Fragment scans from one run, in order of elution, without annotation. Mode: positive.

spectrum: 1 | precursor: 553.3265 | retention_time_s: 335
m/z;intensidad
465.257;7
437.210;6
410.294;5
409.287;23
409.188;7
408.273;20
407.277;96
391.152;7
358.186;29
357.188;100
349.152;6
305.130;9
281.121;7
271.118;8
263.053;9
245.033;13
230.142;7
222.104;9
221.120;6
212.130;5
211.129;85
208.089;6
187.058;12
185.078;7
185.011;7
169.046;6
158.997;13
112.987;6
//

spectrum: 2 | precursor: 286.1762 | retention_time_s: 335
m/z;intensidad
286.180;100
284.256;5
270.227;3
243.252;3
230.123;2
216.110;3
214.090;3
204.100;3
202.084;10
200.076;5
197.075;3
189.076;11
188.070;22
187.056;19
186.054;78
184.090;2
176.059;5
175.063;47
174.055;7
172.072;3
170.055;2
162.056;6
159.067;4
149.871;4
147.075;6
146.059;19
133.056;3
119.070;3
//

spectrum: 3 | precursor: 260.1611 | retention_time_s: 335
m/z;intensidad
216.063;9
199.068;14
189.070;9
188.073;13
186.088;7
175.063;100
161.043;13
148.074;9
147.067;19
134.057;9
130.073;6
//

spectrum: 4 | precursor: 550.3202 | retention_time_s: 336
m/z;intensidad
459.260;9
409.176;15
407.275;67
391.155;11
357.187;100
349.153;11
347.141;10
317.131;16
313.123;13
305.126;10
295.125;12
271.128;21
266.145;9
253.110;12
245.030;15
235.100;12
227.108;10
221.114;18
213.831;11
211.129;86
203.098;11
185.015;18
177.008;9
173.009;15
158.995;15
153.124;12
129.057;16
102.962;9
//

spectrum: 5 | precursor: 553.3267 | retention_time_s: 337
m/z;intensidad
553.334;100
550.639;9
454.468;8
423.201;8
410.295;15
409.294;50
408.279;26
407.273;60
392.164;16
385.226;24
376.161;7
358.194;13
357.185;56
331.136;19
328.140;8
315.143;10
313.134;10
273.135;15
270.101;9
253.101;8
239.159;10
237.150;13
221.029;10
212.127;10
211.130;71
187.055;13
171.141;8
169.050;22
//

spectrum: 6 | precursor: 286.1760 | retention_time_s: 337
m/z;intensidad
284.202;5
271.139;6
230.016;5
227.125;5
219.156;5
214.100;6
203.090;4
202.085;15
201.082;11
200.070;13
198.090;10
189.075;21
188.070;15
187.057;9
186.055;88
184.076;5
176.067;16
175.062;100
174.052;5
172.080;4
162.048;6
159.071;5
147.069;31
146.061;13
129.071;5
125.962;4
118.056;5
117.061;5
//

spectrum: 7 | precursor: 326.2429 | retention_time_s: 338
m/z;intensidad
326.245;100
324.336;8
324.231;6
289.129;10
273.135;8
271.125;10
254.148;6
253.110;8
246.104;7
231.115;6
228.126;7
217.061;7
214.118;7
209.081;14
203.084;8
186.049;7
185.079;24
184.077;20
179.032;6
172.068;21
168.091;8
167.033;7
163.023;7
159.066;32
158.064;6
156.083;7
100.021;6
98.978;6
//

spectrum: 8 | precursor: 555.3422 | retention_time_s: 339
m/z;intensidad
553.328;49
537.345;13
444.254;8
411.301;11
411.209;14
410.291;45
409.295;100
408.276;11
407.273;24
385.215;12
383.201;19
358.178;12
357.192;74
340.329;10
320.324;8
290.154;9
286.183;8
273.132;8
254.891;10
245.105;13
239.162;26
237.145;14
221.104;8
211.128;56
198.089;8
187.060;18
156.963;9
154.122;9
//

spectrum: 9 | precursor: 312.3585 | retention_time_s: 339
m/z;intensidad
312.363;100
221.987;2
200.072;2
198.104;2
193.035;1
188.070;5
186.050;5
185.086;4
179.057;1
176.059;2
175.062;9
174.052;2
147.069;2
146.052;2
110.970;1
84.960;2
//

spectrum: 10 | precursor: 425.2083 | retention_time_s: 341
m/z;intensidad
425.214;76
384.190;11
369.159;22
367.186;17
365.199;100
333.985;10
322.312;12
318.012;11
310.128;10
310.027;11
309.138;33
307.018;30
291.252;16
290.009;20
289.010;17
281.131;24
271.086;13
268.156;11
267.123;13
266.936;10
249.969;10
207.070;16
191.965;10
153.142;11
145.056;10
144.060;13
130.065;15
124.123;10
//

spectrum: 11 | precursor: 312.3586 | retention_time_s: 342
m/z;intensidad
312.361;100
296.326;1
273.200;1
251.725;1
240.111;2
193.966;2
188.070;3
186.056;3
185.086;2
175.061;5
170.055;1
146.064;2
141.001;1
//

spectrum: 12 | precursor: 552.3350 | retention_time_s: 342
m/z;intensidad
550.622;37
489.060;16
437.211;21
411.206;15
409.286;81
409.179;13
357.192;100
323.985;20
323.205;14
281.120;21
266.155;44
263.045;13
256.123;15
253.153;18
245.105;12
240.160;19
239.164;45
221.029;15
218.110;14
211.131;35
210.089;15
209.084;20
203.015;14
198.170;12
187.060;28
170.988;15
165.843;12
130.997;18
//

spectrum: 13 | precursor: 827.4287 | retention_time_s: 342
m/z;intensidad
427.210;11
426.214;18
425.217;100
424.198;8
376.322;6
366.201;4
365.196;16
309.130;7
298.145;4
287.100;6
274.973;6
227.106;5
203.017;5
181.041;5
//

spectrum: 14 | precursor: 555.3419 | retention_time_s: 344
m/z;intensidad
555.347;100
553.332;6
461.285;11
439.203;5
411.200;5
410.294;15
409.467;7
409.293;63
401.288;6
385.216;9
358.201;8
357.187;57
355.294;5
341.329;7
305.124;6
285.299;5
273.128;5
263.034;9
257.093;5
240.160;5
239.158;22
212.126;16
211.129;40
187.055;5
169.043;6
168.075;5
167.002;6
102.091;5
//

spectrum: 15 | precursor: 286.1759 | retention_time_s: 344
m/z;intensidad
286.179;100
284.331;4
244.160;4
226.112;4
214.087;7
210.977;3
202.080;7
201.081;5
200.067;10
198.089;6
194.072;3
189.076;7
188.069;19
187.056;6
186.055;51
185.103;3
181.840;5
176.067;14
175.062;67
174.052;8
173.078;5
156.083;4
147.065;14
146.062;16
132.043;3
130.058;3
118.070;5
109.105;3
//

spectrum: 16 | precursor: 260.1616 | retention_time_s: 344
m/z;intensidad
258.147;32
244.172;19
197.094;13
188.071;83
186.050;33
176.059;14
175.061;100
168.174;12
162.039;13
159.071;13
158.056;16
148.066;11
147.074;33
146.064;19
//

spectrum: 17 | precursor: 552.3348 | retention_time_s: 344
m/z;intensidad
550.631;42
548.606;18
545.937;13
426.249;17
409.294;100
385.209;20
377.176;14
358.184;21
357.189;58
299.357;15
296.332;13
291.154;13
288.203;17
283.257;16
281.041;17
273.131;23
271.191;16
263.055;15
261.167;14
239.158;23
237.108;16
211.129;67
199.172;20
177.007;16
170.996;22
169.051;17
158.995;20
153.127;13
//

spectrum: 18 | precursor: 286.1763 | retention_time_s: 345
m/z;intensidad
286.179;100
284.159;3
246.104;2
245.135;3
223.147;3
214.081;4
202.086;10
201.084;3
200.071;15
199.083;5
198.089;3
189.073;12
188.069;22
187.064;3
186.055;71
183.067;3
176.068;8
175.061;59
174.051;10
162.056;3
159.065;11
147.065;12
146.060;13
134.057;3
130.061;5
122.065;4
120.080;4
118.063;3
//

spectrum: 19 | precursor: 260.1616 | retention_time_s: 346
m/z;intensidad
260.165;100
258.147;4
245.175;4
203.081;8
202.083;5
189.070;7
188.069;19
186.055;13
177.067;8
176.067;7
175.062;37
174.052;4
159.068;10
147.065;14
146.058;24
//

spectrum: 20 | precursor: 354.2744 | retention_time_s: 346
m/z;intensidad
352.266;15
338.333;15
311.296;17
303.196;15
270.184;17
267.165;14
242.140;14
198.089;15
187.086;13
186.088;15
173.078;14
172.073;100
161.100;13
159.069;28
146.064;15
//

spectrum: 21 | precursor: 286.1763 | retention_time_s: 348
m/z;intensidad
286.180;100
284.331;3
284.173;3
260.220;3
226.146;3
214.081;3
212.071;4
203.099;4
202.083;11
201.074;4
200.090;5
198.089;4
197.112;4
190.083;3
189.074;5
188.069;27
187.054;12
186.055;86
184.078;9
183.084;4
176.065;12
175.062;75
174.054;7
147.070;13
146.061;16
144.045;3
106.044;3
105.029;3
//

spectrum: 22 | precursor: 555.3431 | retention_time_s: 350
m/z;intensidad
555.350;100
443.269;5
410.296;14
409.290;56
409.166;3
385.219;10
375.161;3
358.193;9
357.189;45
340.316;3
333.159;3
315.143;4
305.129;4
273.136;3
269.107;3
268.166;4
263.123;4
263.038;8
240.168;4
239.161;10
211.131;31
207.015;4
203.023;3
191.030;3
185.010;3
169.045;6
167.002;3
158.995;3
//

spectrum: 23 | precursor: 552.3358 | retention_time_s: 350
m/z;intensidad
550.623;24
443.250;11
425.261;10
409.296;89
409.175;18
391.152;10
385.216;16
359.186;9
357.188;100
315.151;17
313.135;18
305.125;11
297.148;9
291.148;8
273.135;11
263.034;9
255.120;14
245.036;22
239.159;24
237.112;16
211.128;78
203.024;21
187.052;21
177.004;8
171.138;16
169.047;9
163.147;15
135.115;11
//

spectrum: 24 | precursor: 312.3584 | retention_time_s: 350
m/z;intensidad
312.362;100
294.185;3
294.021;2
241.902;3
226.080;2
223.128;4
217.997;3
213.066;2
202.101;4
192.044;3
188.061;4
187.069;5
186.054;3
184.070;3
176.068;2
175.061;3
174.052;3
172.073;3
146.056;3
145.126;3
142.070;3
133.056;3
//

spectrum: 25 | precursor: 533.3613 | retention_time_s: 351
m/z;intensidad
308.223;3
209.176;3
201.178;4
200.175;7
199.171;32
182.160;17
181.158;73
172.143;8
171.138;48
164.149;4
163.149;74
154.134;6
153.127;100
143.106;5
137.133;4
136.123;8
135.116;44
129.118;5
125.097;5
122.107;4
121.101;7
115.076;4
111.108;3
109.101;5
107.084;11
97.101;10
97.065;6
83.084;3
//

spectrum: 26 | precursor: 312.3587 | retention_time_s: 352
m/z;intensidad
312.359;100
303.163;3
296.340;10
272.211;3
267.864;5
254.209;5
243.074;3
242.120;3
231.120;5
221.076;5
210.080;6
202.092;3
200.077;3
199.059;3
189.071;4
188.071;15
186.037;6
176.991;4
175.065;27
166.056;7
159.084;4
146.064;5
120.080;5
100.072;5
//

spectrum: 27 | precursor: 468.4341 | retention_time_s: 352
m/z;intensidad
466.285;5
452.392;5
451.471;10
412.362;11
394.369;12
381.086;9
376.966;8
370.361;11
369.810;6
369.357;18
368.350;100
358.208;6
343.937;8
328.313;28
312.300;13
311.291;62
247.085;9
247.005;8
221.807;7
102.091;9
//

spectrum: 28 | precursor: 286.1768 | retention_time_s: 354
m/z;intensidad
286.181;100
284.331;4
270.162;2
228.097;3
202.087;13
201.082;7
200.084;3
188.070;17
187.059;3
186.057;73
177.072;6
176.062;5
175.063;78
174.058;7
162.048;3
161.051;3
159.069;4
158.056;2
151.051;4
147.063;3
146.061;6
144.083;3
130.054;3
115.056;2
110.072;3
//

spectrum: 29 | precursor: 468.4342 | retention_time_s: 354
m/z;intensidad
453.341;4
394.326;5
369.364;26
368.959;3
368.353;100
365.971;7
346.198;7
328.317;23
312.301;14
311.290;54
294.174;6
250.877;5
216.851;4
102.091;7
95.073;7
//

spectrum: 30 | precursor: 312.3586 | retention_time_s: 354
m/z;intensidad
297.342;53
296.336;83
272.206;19
261.167;35
246.124;23
242.110;20
198.089;32
189.079;24
188.070;57
187.060;22
186.076;42
182.158;25
175.063;77
147.059;31
146.056;100
95.079;38
//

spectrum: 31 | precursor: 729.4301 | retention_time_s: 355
m/z;intensidad
729.437;100
701.545;8
584.404;7
583.385;19
565.248;9
531.275;18
473.678;7
438.334;10
437.318;55
403.223;7
401.178;11
385.224;17
333.117;14
316.122;9
315.110;44
281.159;6
258.106;7
257.175;8
249.153;8
245.035;6
239.159;22
211.126;7
201.124;7
199.167;8
183.175;7
173.011;8
169.045;13
129.052;8
//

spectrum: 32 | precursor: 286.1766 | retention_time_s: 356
m/z;intensidad
216.100;4
210.099;7
202.097;9
201.081;17
200.076;8
198.098;4
196.067;6
192.062;8
190.886;3
189.085;9
188.072;38
187.054;15
186.055;67
185.078;4
184.071;5
176.065;6
175.063;100
174.052;9
172.075;17
169.051;7
160.072;5
158.056;4
148.913;7
148.066;4
147.064;30
146.060;12
130.065;5
83.084;5
//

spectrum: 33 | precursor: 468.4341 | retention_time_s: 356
m/z;intensidad
413.372;5
412.369;9
395.365;5
370.374;5
369.360;11
368.354;100
342.921;10
329.331;7
328.320;23
324.238;5
312.299;9
311.296;90
311.188;6
308.189;7
214.912;5
193.194;6
184.177;5
182.089;5
140.064;7
102.086;5
84.075;5
//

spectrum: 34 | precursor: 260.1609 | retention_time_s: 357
m/z;intensidad
260.164;100
258.150;7
257.267;17
247.115;5
200.077;5
188.078;13
187.077;7
186.058;7
176.065;17
175.062;43
160.042;5
159.063;8
147.072;7
146.070;5
//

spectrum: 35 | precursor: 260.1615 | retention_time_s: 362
m/z;intensidad
260.164;100
258.154;20
209.130;5
201.965;6
200.104;5
188.072;17
187.060;7
175.064;31
172.073;7
159.059;9
148.074;8
147.069;10
146.053;14
131.070;6
130.065;8
//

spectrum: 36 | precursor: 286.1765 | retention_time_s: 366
m/z;intensidad
286.180;100
284.331;4
284.159;3
283.086;3
270.185;3
249.002;3
244.137;3
242.200;4
242.120;3
202.084;15
200.065;8
199.077;4
198.089;5
196.076;3
188.069;16
187.060;11
186.054;56
185.076;7
184.074;10
176.071;4
175.064;85
172.073;7
169.018;4
160.082;3
159.071;9
156.075;4
147.073;5
146.058;17
//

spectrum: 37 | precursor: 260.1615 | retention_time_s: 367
m/z;intensidad
260.165;100
258.154;7
235.941;5
190.071;8
188.071;12
187.060;6
186.059;10
184.082;7
176.067;15
175.065;38
174.060;6
162.048;5
161.043;10
159.063;6
147.065;11
146.064;7
//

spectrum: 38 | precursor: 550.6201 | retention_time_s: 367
m/z;intensidad
550.626;100
548.404;6
481.003;6
435.404;6
425.197;6
404.478;10
345.167;8
341.188;9
325.168;7
315.188;7
311.296;6
298.343;9
288.203;13
244.135;8
229.920;8
212.108;9
185.121;8
//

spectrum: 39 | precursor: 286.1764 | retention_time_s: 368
m/z;intensidad
286.180;100
270.206;4
202.077;4
200.068;14
198.098;3
189.079;9
188.069;29
187.057;13
186.054;63
185.089;3
183.068;3
179.066;5
177.056;3
176.064;4
175.063;63
174.058;3
173.086;4
172.072;4
159.071;4
158.056;6
147.061;7
146.061;11
85.101;4
//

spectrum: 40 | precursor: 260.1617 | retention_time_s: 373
m/z;intensidad
260.165;100
258.143;6
254.931;6
234.915;6
189.079;15
188.070;55
186.061;6
176.076;16
175.061;61
174.052;11
172.073;12
159.062;8
158.064;14
147.065;17
146.072;6
118.063;8
117.068;8
104.038;6
//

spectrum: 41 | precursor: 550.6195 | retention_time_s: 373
m/z;intensidad
550.625;100
548.809;5
511.370;7
480.500;7
401.254;10
374.322;12
299.350;5
298.343;11
263.117;7
250.180;8
212.108;9
211.144;12
//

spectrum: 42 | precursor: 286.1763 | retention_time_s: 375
m/z;intensidad
284.202;4
283.193;4
202.085;14
201.076;10
200.065;6
189.074;16
188.068;17
187.058;22
186.054;100
185.112;7
184.077;6
176.067;13
175.062;60
174.054;14
159.062;10
148.035;5
147.067;4
146.060;13
132.101;6
130.074;7
//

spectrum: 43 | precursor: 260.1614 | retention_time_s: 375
m/z;intensidad
260.163;100
258.151;4
216.100;6
200.943;6
189.062;6
188.073;7
187.055;7
186.089;4
184.073;6
175.059;41
174.058;6
172.073;6
162.059;12
160.066;8
158.056;6
146.064;10
//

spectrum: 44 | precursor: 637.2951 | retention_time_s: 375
m/z;intensidad
637.301;26
613.245;9
582.240;41
581.242;100
551.477;16
525.175;49
470.119;10
469.125;25
449.144;11
433.159;10
431.370;11
416.306;14
394.111;9
393.086;92
355.037;14
353.998;9
342.885;10
338.040;9
337.023;81
334.988;12
311.308;11
295.126;9
283.107;13
260.992;15
227.045;14
216.138;15
175.020;9
148.012;13
//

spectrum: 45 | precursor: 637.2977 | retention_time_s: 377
m/z;intensidad
637.304;13
584.258;3
583.247;6
582.246;36
581.244;100
526.187;11
525.182;44
509.139;2
469.108;6
449.151;3
394.088;6
393.087;48
338.025;5
337.023;80
295.118;3
281.309;2
260.996;6
239.046;12
227.045;3
189.161;2
163.015;4
148.120;4
147.116;15
//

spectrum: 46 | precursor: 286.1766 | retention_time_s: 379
m/z;intensidad
286.179;100
284.192;5
272.205;3
258.196;3
246.144;3
237.992;3
232.178;3
228.107;4
224.138;3
211.098;4
202.089;3
200.079;12
199.059;12
188.074;22
187.055;14
186.054;53
184.073;3
176.071;12
175.063;42
174.057;6
168.075;5
159.073;8
148.058;6
147.058;3
146.061;11
142.055;3
134.057;3
130.066;3
//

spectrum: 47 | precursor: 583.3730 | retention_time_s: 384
m/z;intensidad
583.379;100
479.201;9
439.337;13
438.332;24
437.323;63
414.248;8
413.249;11
386.217;10
385.215;23
368.357;22
357.190;21
311.290;12
302.176;8
301.213;7
301.135;7
294.229;10
276.264;9
241.169;7
240.151;9
239.163;20
221.142;11
216.128;11
212.136;9
187.051;9
177.016;10
169.048;14
144.045;10
107.090;9
//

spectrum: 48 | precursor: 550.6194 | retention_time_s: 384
m/z;intensidad
550.626;100
548.427;7
471.336;6
463.303;6
424.461;9
379.164;6
331.219;21
326.180;9
313.206;6
299.352;9
298.340;27
295.201;7
288.181;5
287.187;6
286.172;8
263.035;8
257.267;6
212.108;5
211.107;8
204.200;6
163.145;11
//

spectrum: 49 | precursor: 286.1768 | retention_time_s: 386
m/z;intensidad
286.180;100
284.325;4
273.214;5
272.201;6
268.762;4
247.887;4
230.191;4
228.103;7
203.090;4
202.080;6
201.079;5
200.078;4
198.092;7
189.073;11
188.072;13
187.055;13
186.055;56
184.071;6
177.067;4
176.067;10
175.064;35
174.053;5
159.076;5
158.059;4
148.058;4
147.072;5
146.058;10
107.064;5
//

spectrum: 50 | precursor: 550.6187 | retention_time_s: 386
m/z;intensidad
465.364;27
434.009;30
373.078;35
368.353;30
331.225;74
329.111;38
308.178;24
299.361;21
298.349;100
296.326;36
286.183;23
281.138;30
278.185;24
272.095;29
244.128;29
229.157;36
//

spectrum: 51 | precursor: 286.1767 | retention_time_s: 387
m/z;intensidad
286.181;100
284.289;2
284.171;3
275.111;2
272.200;7
268.156;3
202.089;3
201.079;3
200.068;6
198.095;3
189.073;7
188.067;15
187.065;6
186.057;91
184.073;10
182.090;4
176.070;6
175.064;49
174.069;2
172.077;2
162.060;3
161.043;3
159.065;7
157.088;2
147.062;8
146.059;4
111.118;3
91.052;4
//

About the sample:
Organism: Pseudomonas aeruginosa
Instrument: microTOF LC
Strain: PA14
Extract: ethyl acetate/methanol
Genotype: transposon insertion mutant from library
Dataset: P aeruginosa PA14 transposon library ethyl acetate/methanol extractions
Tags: proteomics
MassIVE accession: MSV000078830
